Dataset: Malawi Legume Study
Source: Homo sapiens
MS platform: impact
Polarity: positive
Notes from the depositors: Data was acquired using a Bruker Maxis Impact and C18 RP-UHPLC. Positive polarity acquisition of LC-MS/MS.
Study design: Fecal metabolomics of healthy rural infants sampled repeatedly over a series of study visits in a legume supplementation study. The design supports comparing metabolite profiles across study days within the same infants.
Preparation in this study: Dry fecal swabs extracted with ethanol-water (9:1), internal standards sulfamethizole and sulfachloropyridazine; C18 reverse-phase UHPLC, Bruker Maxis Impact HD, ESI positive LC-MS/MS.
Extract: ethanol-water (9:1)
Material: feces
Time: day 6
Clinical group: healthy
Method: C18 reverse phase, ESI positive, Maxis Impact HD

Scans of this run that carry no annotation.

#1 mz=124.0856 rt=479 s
(83.0635,3) / (124.0878,100)

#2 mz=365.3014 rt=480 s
(80.9475,4) / (87.0473,6) / (91.9846,8) / (123.1160,4) / (152.9674,5) / (157.0990,4) / (184.0748,8) / (201.1660,6) / (207.1724,5) / (247.1630,6) / (251.0876,5) / (252.8718,6) / (265.2760,7) / (274.1360,5) / (279.9427,7) / (309.2008,4) / (320.3279,7) / (348.2276,5) / (363.1475,5) / (363.3129,8) / (365.2994,100)

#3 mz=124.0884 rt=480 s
(84.0485,4) / (85.0122,5) / (124.0875,100)

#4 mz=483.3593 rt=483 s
(87.0270,7) / (140.0675,7) / (154.0739,7) / (162.1127,8) / (172.0707,6) / (195.1019,10) / (204.0652,9) / (210.0762,7) / (218.0897,6) / (266.2838,6) / (266.8716,11) / (271.2484,6) / (276.2772,5) / (310.3135,10) / (313.2685,24) / (324.2654,34) / (335.2395,7) / (339.2238,6) / (341.2466,5) / (363.3391,15) / (381.3506,6) / (393.2379,7) / (402.9656,9) / (404.3395,6) / (430.2994,5) / (462.3513,7) / (467.1603,8) / (476.8384,7) / (480.1489,6) / (481.2563,7) / (481.3259,9) / (481.3654,9) / (481.4070,7) / (481.4544,5) / (481.8374,6) / (483.3591,100)

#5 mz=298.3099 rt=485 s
(79.0541,82) / (86.1052,89) / (90.9778,40) / (119.0860,51) / (135.1168,60) / (155.0798,38) / (184.8905,100) / (198.0968,58) / (226.0891,53) / (233.9104,47) / (251.8990,51) / (252.8573,47) / (252.9104,82) / (255.2816,36) / (258.9048,51) / (265.1656,40)

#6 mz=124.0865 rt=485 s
(97.0804,3) / (124.0868,100)

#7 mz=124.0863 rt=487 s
(84.9426,5) / (124.0864,100)

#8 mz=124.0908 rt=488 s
(94.0313,5) / (101.9389,3) / (115.9681,4) / (124.0878,100)

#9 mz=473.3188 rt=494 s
(115.9672,11) / (129.1043,6) / (140.0962,8) / (184.8895,14) / (190.9009,8) / (242.8468,7) / (243.9497,9) / (248.9492,7) / (249.0343,6) / (249.0630,50) / (250.0659,11) / (269.2953,7) / (284.8262,10) / (302.1640,7) / (305.1281,31) / (305.1752,12) / (306.1270,14) / (312.2751,11) / (315.1808,7) / (330.9919,7) / (337.0899,7) / (347.7882,7) / (361.1451,11) / (361.1924,100) / (362.1986,13) / (363.2022,6) / (417.2521,72) / (418.1874,7) / (418.2684,22) / (419.1970,9) / (419.9352,6) / (432.9799,9) / (450.3715,9) / (471.2917,12) / (471.3286,20) / (473.3165,82)

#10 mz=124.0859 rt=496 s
(116.9722,3) / (124.0877,100)

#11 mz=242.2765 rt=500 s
(84.0932,100) / (162.9040,64) / (192.8707,36) / (200.0992,41) / (201.9733,41)

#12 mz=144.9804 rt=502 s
(86.0980,10) / (103.9563,7) / (121.9444,15) / (121.9658,100) / (123.9687,17) / (124.0534,5) / (131.9612,26) / (133.9608,5) / (144.9799,45)
